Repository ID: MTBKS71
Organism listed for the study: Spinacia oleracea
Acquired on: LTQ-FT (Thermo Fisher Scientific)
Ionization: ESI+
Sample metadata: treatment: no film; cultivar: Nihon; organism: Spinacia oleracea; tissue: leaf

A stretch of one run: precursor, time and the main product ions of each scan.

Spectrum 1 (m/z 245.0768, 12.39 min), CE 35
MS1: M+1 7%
strong (>30%): 113.098

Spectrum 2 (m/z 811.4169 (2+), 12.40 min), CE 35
strong (>30%): 680.523 736.563
medium (5-30%): 665.796 666.503 679.748 722.335 723.001 737.408 788.123 1065.392 1164.508 1165.489 1221.383 1222.511

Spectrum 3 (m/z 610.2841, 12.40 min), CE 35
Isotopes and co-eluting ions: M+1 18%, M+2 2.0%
strong (>30%): 397.189 448.185
medium (5-30%): 195.096 236.154 365.231 368.152 398.262 436.077 449.181 577.203 578.172
weak (<5%): 174.135 366.231 434.227

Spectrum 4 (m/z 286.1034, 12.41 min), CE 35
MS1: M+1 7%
strong (>30%): 227.118 240.025 242.011 268.232 277.226
medium (5-30%): 225.284 228.136 230.201 232.228 243.168 245.069 249.923 252.287 267.328

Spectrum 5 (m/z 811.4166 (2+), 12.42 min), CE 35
strong (>30%): 680.475 736.549
medium (5-30%): 666.054 679.720 722.634 727.948 737.468 788.507 1065.394 1066.445 1164.394 1165.403 1221.490 1222.484

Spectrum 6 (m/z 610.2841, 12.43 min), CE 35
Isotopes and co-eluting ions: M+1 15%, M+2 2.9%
strong (>30%): 397.225 448.157
medium (5-30%): 195.055 236.142 365.202 366.321 368.252 398.247 436.068 449.182 577.192 578.226
weak (<5%): 437.087 592.267

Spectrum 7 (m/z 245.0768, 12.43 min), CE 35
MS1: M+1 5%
strong (>30%): 113.080
weak (<5%): 169.982 227.012

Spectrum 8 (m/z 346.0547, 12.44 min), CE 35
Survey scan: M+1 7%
strong (>30%): 152.079

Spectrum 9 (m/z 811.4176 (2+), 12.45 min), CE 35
strong (>30%): 679.857 680.544 736.549
medium (5-30%): 666.086 722.641 737.377 787.750 788.496 793.049 1065.339 1164.412 1165.460 1221.484 1222.470

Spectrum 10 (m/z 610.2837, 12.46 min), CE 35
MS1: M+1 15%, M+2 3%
strong (>30%): 397.197 448.176
medium (5-30%): 195.074 236.112 365.249 368.235 398.244 436.111 449.208 577.233 578.255
weak (<5%): 366.253 434.139 437.126

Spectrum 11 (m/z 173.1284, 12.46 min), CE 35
strong (>30%): 132.157 155.054 156.164
medium (5-30%): 129.172 152.093
weak (<5%): 112.150 136.938 160.964 164.075

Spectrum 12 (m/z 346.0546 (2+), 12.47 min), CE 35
strong (>30%): 152.095
weak (<5%): 135.097

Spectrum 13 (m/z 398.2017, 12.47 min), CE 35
strong (>30%): 132.121
medium (5-30%): 218.239 223.055 236.120 251.137 261.276 336.033 336.995 362.295 365.174 380.304
weak (<5%): 366.248 367.239 390.307

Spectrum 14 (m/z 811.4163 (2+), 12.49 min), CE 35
strong (>30%): 680.129 736.627 737.506
medium (5-30%): 666.207 680.948 722.763 788.376 793.228 793.881 1066.402 1164.530 1165.496 1221.448 1222.533

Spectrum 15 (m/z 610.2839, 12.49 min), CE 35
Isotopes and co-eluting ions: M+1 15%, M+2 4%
strong (>30%): 397.216 398.188 448.156
medium (5-30%): 195.135 236.233 365.221 366.325 368.228 436.110 449.156 577.242 578.352
weak (<5%): 174.135 224.155

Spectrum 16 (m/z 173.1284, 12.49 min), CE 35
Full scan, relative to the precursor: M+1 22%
strong (>30%): 132.091 145.074 155.083
medium (5-30%): 101.114 117.130 130.142 130.898 141.062 155.934 158.143
weak (<5%): 100.090 112.943 163.946

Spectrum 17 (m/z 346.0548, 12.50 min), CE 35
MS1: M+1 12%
strong (>30%): 152.074
weak (<5%): 135.106 294.767

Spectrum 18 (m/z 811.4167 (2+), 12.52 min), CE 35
strong (>30%): 679.777 680.434 736.562
medium (5-30%): 666.020 722.554 727.721 737.383 788.489 1065.330 1066.430 1164.377 1165.412 1221.499 1222.512

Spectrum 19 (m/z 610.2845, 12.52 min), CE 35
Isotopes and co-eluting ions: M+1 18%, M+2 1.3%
strong (>30%): 397.185 448.159
medium (5-30%): 195.106 236.170 365.259 366.197 368.188 398.308 436.086 449.215 577.201 578.315
weak (<5%): 224.267 437.266

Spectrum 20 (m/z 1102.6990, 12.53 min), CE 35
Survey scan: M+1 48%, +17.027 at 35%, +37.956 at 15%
strong (>30%): 648.305 665.115 666.281 1084.653
medium (5-30%): 485.328 486.201 607.128 608.250 647.237 892.403 893.469 1043.697 1044.459 1083.978

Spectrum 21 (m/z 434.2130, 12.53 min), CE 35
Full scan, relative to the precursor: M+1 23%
strong (>30%): 203.156 302.094 335.191 345.115
medium (5-30%): 185.231 213.129 344.132
weak (<5%): 195.094 317.154 340.192 358.142 415.182 416.171

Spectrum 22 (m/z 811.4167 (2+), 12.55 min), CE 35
strong (>30%): 666.133 680.106 736.318 737.012
medium (5-30%): 680.942 722.677 723.282 788.184 994.498 1066.404 1164.497 1165.492 1221.450 1222.462

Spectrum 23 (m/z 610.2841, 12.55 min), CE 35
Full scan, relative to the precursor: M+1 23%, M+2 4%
strong (>30%): 397.202 448.190
medium (5-30%): 195.103 236.231 365.187 366.222 368.179 398.189 436.049 449.169 577.205 578.225
weak (<5%): 174.184 592.262

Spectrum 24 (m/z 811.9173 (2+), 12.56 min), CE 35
strong (>30%): 680.224 736.727 737.476
medium (5-30%): 666.172 666.948 680.991 722.765 723.564 788.489 1066.432 1164.390 1165.464 1166.448 1222.558

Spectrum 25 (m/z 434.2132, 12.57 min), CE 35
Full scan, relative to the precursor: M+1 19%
strong (>30%): 203.099 302.104 335.133
medium (5-30%): 185.096 213.117 317.171 344.196 345.175

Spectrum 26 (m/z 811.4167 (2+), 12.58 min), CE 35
strong (>30%): 679.770 680.433 736.544
medium (5-30%): 666.073 722.651 727.509 737.446 788.069 1065.369 1066.361 1164.437 1165.486 1221.394 1222.454

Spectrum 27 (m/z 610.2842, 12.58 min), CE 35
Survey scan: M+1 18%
strong (>30%): 397.184 448.180
medium (5-30%): 195.181 236.120 365.221 368.114 398.285 436.125 449.181 577.220 578.201
weak (<5%): 348.113 366.261 437.250

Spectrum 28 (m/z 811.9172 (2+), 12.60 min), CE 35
strong (>30%): 680.210 680.941 736.729 737.444
medium (5-30%): 666.146 666.973 722.787 728.000 788.528 793.682 1164.451 1165.494 1166.462 1222.446

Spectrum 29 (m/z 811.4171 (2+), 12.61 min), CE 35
strong (>30%): 679.748 680.504 736.253 736.938
medium (5-30%): 665.778 666.498 722.671 727.675 788.042 1066.431 1164.411 1165.442 1221.472 1222.411

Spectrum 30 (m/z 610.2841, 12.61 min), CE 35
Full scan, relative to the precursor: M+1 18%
strong (>30%): 397.213 448.183
medium (5-30%): 195.085 236.157 365.188 366.316 368.196 398.210 436.209 449.285 577.231 578.241
weak (<5%): 437.163 592.154

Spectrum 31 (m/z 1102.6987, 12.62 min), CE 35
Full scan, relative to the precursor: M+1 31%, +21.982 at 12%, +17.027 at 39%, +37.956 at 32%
strong (>30%): 665.211 666.277 1044.282 1084.495
medium (5-30%): 485.317 486.284 504.291 505.157 607.257 608.320 632.822 647.133 648.328 893.303

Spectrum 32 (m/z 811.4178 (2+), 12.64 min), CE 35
strong (>30%): 680.134 736.661
medium (5-30%): 666.151 666.924 680.880 722.833 737.469 788.152 1065.347 1066.405 1164.377 1165.471 1221.480 1222.473

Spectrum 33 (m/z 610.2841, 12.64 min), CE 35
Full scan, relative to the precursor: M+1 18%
strong (>30%): 397.178 448.149
medium (5-30%): 195.101 236.136 365.211 366.299 368.124 398.294 436.111 449.208 577.204 578.220
weak (<5%): 224.249 592.137

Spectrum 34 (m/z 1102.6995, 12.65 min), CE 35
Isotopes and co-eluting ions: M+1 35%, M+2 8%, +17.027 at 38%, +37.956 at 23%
strong (>30%): 665.180 666.269
medium (5-30%): 339.205 485.192 486.179 607.270 608.128 647.210 648.132 892.112 989.355 1043.928 1044.535 1084.632

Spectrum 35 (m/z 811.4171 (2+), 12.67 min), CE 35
strong (>30%): 680.098 736.661
medium (5-30%): 666.164 680.951 722.879 728.039 737.454 788.148 793.016 1065.455 1164.411 1165.461 1221.485 1222.443

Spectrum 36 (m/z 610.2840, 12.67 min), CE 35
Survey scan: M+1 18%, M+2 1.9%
strong (>30%): 397.211 448.185
medium (5-30%): 195.112 236.180 365.209 366.299 368.150 398.249 436.124 449.178 577.223 578.275
weak (<5%): 369.376 592.337

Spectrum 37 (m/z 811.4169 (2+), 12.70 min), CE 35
strong (>30%): 680.048 736.622
medium (5-30%): 665.770 666.502 680.936 722.651 728.026 737.462 788.128 1065.307 1164.407 1165.479 1221.476 1222.436

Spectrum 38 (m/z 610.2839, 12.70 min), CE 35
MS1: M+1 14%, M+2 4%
strong (>30%): 397.190 448.155
medium (5-30%): 195.198 236.181 365.215 366.279 368.181 398.268 436.034 449.161 577.190 578.295
weak (<5%): 174.157 434.160

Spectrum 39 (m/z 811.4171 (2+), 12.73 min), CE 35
strong (>30%): 679.768 680.460 736.553
medium (5-30%): 665.738 666.467 722.564 737.414 788.029 1065.324 1066.343 1164.489 1165.492 1221.490 1222.439

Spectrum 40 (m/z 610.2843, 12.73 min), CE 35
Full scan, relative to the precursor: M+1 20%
strong (>30%): 397.209 448.189
medium (5-30%): 195.116 236.243 365.216 366.294 368.147 398.222 436.051 449.208 577.208 578.286
weak (<5%): 174.178 434.146

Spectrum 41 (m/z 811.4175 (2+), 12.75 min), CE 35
strong (>30%): 680.073 736.628 737.523
medium (5-30%): 665.778 666.405 680.908 722.861 788.205 793.658 1066.387 1164.406 1165.438 1166.468 1222.491

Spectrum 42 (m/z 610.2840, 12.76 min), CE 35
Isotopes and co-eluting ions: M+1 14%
strong (>30%): 397.185 448.203
medium (5-30%): 195.154 236.229 365.216 366.275 368.195 398.239 436.208 449.184 577.201 578.214
weak (<5%): 174.154 224.065

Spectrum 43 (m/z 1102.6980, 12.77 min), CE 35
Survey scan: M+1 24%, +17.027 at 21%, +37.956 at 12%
strong (>30%): 648.302 665.260 666.232 1044.328
medium (5-30%): 339.182 485.483 486.347 608.252 647.233 860.233 892.228 893.253 1084.007 1084.657

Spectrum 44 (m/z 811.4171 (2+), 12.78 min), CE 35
strong (>30%): 680.056 736.564
medium (5-30%): 666.148 666.949 680.888 722.449 723.096 737.381 788.543 793.189 1065.346 1164.454 1165.467 1222.476

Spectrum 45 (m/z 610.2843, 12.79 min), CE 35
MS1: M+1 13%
strong (>30%): 397.207 448.149
medium (5-30%): 195.128 236.203 365.217 368.236 398.225 436.099 449.161 577.161 578.185
weak (<5%): 174.180 366.200 437.128

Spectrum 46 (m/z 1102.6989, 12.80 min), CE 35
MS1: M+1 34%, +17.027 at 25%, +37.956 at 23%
strong (>30%): 665.181 666.304 1084.466
medium (5-30%): 339.121 485.187 486.235 487.202 607.218 608.250 633.284 647.253 648.310 892.980 1044.365

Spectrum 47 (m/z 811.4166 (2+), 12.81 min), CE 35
strong (>30%): 680.075 736.549
medium (5-30%): 666.064 680.981 722.591 737.383 788.087 793.100 1065.355 1066.402 1164.479 1165.506 1221.486 1222.444

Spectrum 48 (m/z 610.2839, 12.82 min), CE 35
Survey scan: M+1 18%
strong (>30%): 397.206 448.167
medium (5-30%): 195.121 236.190 365.163 366.204 368.146 398.230 436.166 449.185 577.253 578.220
weak (<5%): 336.341 434.165

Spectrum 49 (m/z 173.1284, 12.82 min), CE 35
strong (>30%): 131.964 155.043
medium (5-30%): 98.866 127.005 141.053 145.134 149.851 156.046 158.065
weak (<5%): 69.056 72.012 152.049

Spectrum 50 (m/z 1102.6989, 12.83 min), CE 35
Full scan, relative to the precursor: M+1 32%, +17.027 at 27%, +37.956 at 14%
strong (>30%): 665.229 666.281 1084.461
medium (5-30%): 339.334 485.407 486.310 504.234 607.201 608.345 647.073 648.196 892.362 893.332 1044.249

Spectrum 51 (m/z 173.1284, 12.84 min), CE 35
strong (>30%): 130.905 132.126 155.142
medium (5-30%): 113.087 127.111
weak (<5%): 124.136 128.129 129.043

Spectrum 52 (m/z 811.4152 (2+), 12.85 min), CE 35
strong (>30%): 666.180 679.713 680.465 736.240 736.967
medium (5-30%): 722.628 728.158 788.068 793.083 1065.339 1164.434 1165.404 1221.436 1222.455

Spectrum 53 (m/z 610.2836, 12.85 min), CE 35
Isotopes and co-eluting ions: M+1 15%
strong (>30%): 397.192 448.199
medium (5-30%): 195.102 236.105 365.174 368.152 398.206 436.097 449.152 577.155 578.288
weak (<5%): 224.141 366.288 592.192

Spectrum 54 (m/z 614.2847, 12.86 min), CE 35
strong (>30%): 272.249 399.252 443.359 448.381 452.230 479.187 537.703 538.362 549.206 560.399 570.122 581.045 597.440 599.583

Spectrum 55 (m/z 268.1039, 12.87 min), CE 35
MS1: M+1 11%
strong (>30%): 136.065

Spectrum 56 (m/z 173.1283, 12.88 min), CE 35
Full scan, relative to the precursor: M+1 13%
strong (>30%): 132.048
medium (5-30%): 104.069 130.115 131.137 145.041 155.150
weak (<5%): 87.092 151.979

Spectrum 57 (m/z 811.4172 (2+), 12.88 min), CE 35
strong (>30%): 679.735 680.433 736.268 736.973
medium (5-30%): 666.046 722.661 787.785 788.528 793.122 1065.311 1164.461 1165.485 1221.473 1222.514

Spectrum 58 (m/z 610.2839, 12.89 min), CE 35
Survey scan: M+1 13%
strong (>30%): 397.217 448.169
medium (5-30%): 195.127 236.180 365.234 366.242 368.171 398.303 436.177 449.202 577.187 578.310
weak (<5%): 224.215 434.147

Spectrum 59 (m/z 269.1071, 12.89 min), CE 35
strong (>30%): 136.242
weak (<5%): 137.090

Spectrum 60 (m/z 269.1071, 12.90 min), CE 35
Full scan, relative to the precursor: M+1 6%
strong (>30%): 136.137
medium (5-30%): 137.107

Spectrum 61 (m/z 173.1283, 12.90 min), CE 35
strong (>30%): 132.091 155.160
medium (5-30%): 86.103 130.101 150.068 156.172
weak (<5%): 67.012 95.069 99.916 130.879 149.053 164.115

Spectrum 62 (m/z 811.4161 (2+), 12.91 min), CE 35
strong (>30%): 680.013 736.585
medium (5-30%): 666.039 680.884 722.651 737.468 788.059 793.284 794.065 1065.401 1164.435 1165.487 1221.524 1222.547

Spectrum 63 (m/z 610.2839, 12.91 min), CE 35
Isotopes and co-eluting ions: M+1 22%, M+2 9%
strong (>30%): 397.245 448.164
medium (5-30%): 195.099 236.208 365.163 366.207 368.155 398.288 436.115 449.164 577.199 578.247
weak (<5%): 437.215 592.296

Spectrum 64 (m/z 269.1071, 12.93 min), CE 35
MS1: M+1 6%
strong (>30%): 136.134
medium (5-30%): 137.118

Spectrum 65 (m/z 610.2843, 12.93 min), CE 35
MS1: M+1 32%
strong (>30%): 397.229 448.150
medium (5-30%): 195.120 236.147 365.248 368.136 398.214 436.063 449.197 577.164 578.254
weak (<5%): 224.227 366.229 434.134

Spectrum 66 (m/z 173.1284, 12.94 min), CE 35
strong (>30%): 113.130 132.131 155.125
medium (5-30%): 103.994 145.159
weak (<5%): 81.058 102.079 117.134 130.156 137.009

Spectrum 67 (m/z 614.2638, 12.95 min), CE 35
strong (>30%): 289.032 355.846 371.971 450.350 451.504 452.120 456.256 484.918 492.530 534.256 536.388 567.771 581.161 597.129

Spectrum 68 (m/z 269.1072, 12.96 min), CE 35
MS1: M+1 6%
strong (>30%): 136.167
medium (5-30%): 137.135

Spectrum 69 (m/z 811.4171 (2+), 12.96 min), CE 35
strong (>30%): 679.696 680.445 736.573
medium (5-30%): 666.128 722.671 727.672 737.398 788.480 1065.347 1066.393 1164.394 1165.446 1221.546 1222.466

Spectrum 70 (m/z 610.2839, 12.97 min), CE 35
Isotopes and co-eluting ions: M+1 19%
strong (>30%): 397.213 448.162
medium (5-30%): 195.103 236.142 365.264 366.202 368.151 398.309 436.126 449.273 577.197 578.262
weak (<5%): 174.166 434.140

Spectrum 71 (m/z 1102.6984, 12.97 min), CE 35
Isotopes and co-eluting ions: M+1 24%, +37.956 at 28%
strong (>30%): 665.135 666.250 1044.425
medium (5-30%): 339.331 485.278 486.264 487.201 607.308 608.169 647.284 648.336 892.425 989.444 1084.572

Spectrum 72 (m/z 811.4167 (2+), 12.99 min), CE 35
strong (>30%): 679.760 680.438 736.591
medium (5-30%): 665.860 666.580 722.629 737.451 788.503 793.027 1065.429 1164.471 1165.438 1221.531 1222.476

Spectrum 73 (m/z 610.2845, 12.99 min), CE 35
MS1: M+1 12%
strong (>30%): 397.189 448.201
medium (5-30%): 195.076 236.179 365.200 368.169 398.190 436.223 449.203 577.248 578.177
weak (<5%): 174.088 366.191 592.236

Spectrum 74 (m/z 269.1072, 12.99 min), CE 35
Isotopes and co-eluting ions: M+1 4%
strong (>30%): 136.167
medium (5-30%): 137.113

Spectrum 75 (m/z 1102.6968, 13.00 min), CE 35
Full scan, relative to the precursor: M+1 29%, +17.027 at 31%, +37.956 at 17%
strong (>30%): 665.190 666.252 1084.484
medium (5-30%): 339.255 485.153 486.266 607.358 608.266 647.313 648.306 892.360 893.310 1044.396
weak (<5%): 745.277

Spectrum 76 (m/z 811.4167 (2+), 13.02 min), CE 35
strong (>30%): 680.031 736.573
medium (5-30%): 666.036 680.913 722.341 723.004 727.643 737.421 788.069 1065.439 1164.460 1165.468 1221.477 1222.459

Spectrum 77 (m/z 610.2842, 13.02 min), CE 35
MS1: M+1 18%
strong (>30%): 397.203 448.208
medium (5-30%): 195.069 236.144 365.157 366.257 368.203 398.192 436.100 449.181 577.253 578.309
weak (<5%): 174.106 434.151

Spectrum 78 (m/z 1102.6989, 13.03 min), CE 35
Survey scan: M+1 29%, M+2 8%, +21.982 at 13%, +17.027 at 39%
strong (>30%): 665.201 666.170 1084.453
medium (5-30%): 339.198 485.282 486.217 487.185 608.364 647.183 648.239 892.397 893.420 971.314 1044.283

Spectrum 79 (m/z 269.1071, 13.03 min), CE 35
strong (>30%): 136.142
weak (<5%): 137.122

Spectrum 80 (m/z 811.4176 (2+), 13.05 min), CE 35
strong (>30%): 680.021 736.550
medium (5-30%): 666.080 680.928 722.624 737.460 788.086 793.575 1065.335 1066.445 1164.477 1165.442 1221.479 1222.469

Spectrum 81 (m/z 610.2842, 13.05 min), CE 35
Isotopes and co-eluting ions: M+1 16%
strong (>30%): 397.229 448.203
medium (5-30%): 195.106 236.175 365.214 368.211 398.219 436.217 449.267 577.232 578.257
weak (<5%): 224.166 366.287 592.247

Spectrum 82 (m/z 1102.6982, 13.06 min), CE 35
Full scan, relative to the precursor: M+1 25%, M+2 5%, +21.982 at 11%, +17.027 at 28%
strong (>30%): 648.291 665.235 666.209 1084.557
medium (5-30%): 339.028 485.181 486.232 607.249 608.265 647.177 892.322 893.287 1043.765 1044.528

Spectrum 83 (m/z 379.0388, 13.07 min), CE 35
strong (>30%): 309.974 310.945

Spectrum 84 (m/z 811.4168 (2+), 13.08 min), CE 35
strong (>30%): 680.452 736.617
medium (5-30%): 666.152 679.742 722.620 737.374 788.174 794.023 1065.424 1066.413 1164.455 1165.462 1221.454 1222.458

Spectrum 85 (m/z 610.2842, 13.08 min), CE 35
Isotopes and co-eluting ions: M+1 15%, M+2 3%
strong (>30%): 397.172 448.187
medium (5-30%): 195.137 236.184 365.192 366.249 368.120 398.184 436.198 449.188 577.195 578.296
weak (<5%): 174.215 369.214

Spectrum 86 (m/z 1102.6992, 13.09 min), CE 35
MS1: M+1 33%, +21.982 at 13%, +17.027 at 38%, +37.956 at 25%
strong (>30%): 647.312 665.265 666.293 1044.475 1084.609
medium (5-30%): 339.046 485.272 486.196 487.272 607.244 608.232 648.361 892.244 971.457

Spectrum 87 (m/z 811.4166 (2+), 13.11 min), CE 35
strong (>30%): 680.043 736.609
medium (5-30%): 666.008 680.940 722.245 723.011 737.473 788.108 793.260 1065.443 1164.446 1165.435 1221.471 1222.534

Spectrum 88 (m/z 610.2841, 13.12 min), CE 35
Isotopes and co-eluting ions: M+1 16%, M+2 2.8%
strong (>30%): 397.196 448.179
medium (5-30%): 195.105 236.144 365.205 368.192 398.199 436.065 449.135 577.198 578.269
weak (<5%): 174.177 366.320 592.254

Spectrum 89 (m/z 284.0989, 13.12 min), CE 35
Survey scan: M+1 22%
strong (>30%): 152.072

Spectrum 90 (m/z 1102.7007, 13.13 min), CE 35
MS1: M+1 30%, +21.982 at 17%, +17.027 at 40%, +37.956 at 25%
strong (>30%): 648.225 665.219 666.264 1044.397 1084.425
medium (5-30%): 485.308 486.243 504.081 607.416 608.353 632.327 647.199 893.353 971.539

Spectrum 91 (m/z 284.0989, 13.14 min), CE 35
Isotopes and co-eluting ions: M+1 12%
strong (>30%): 152.102
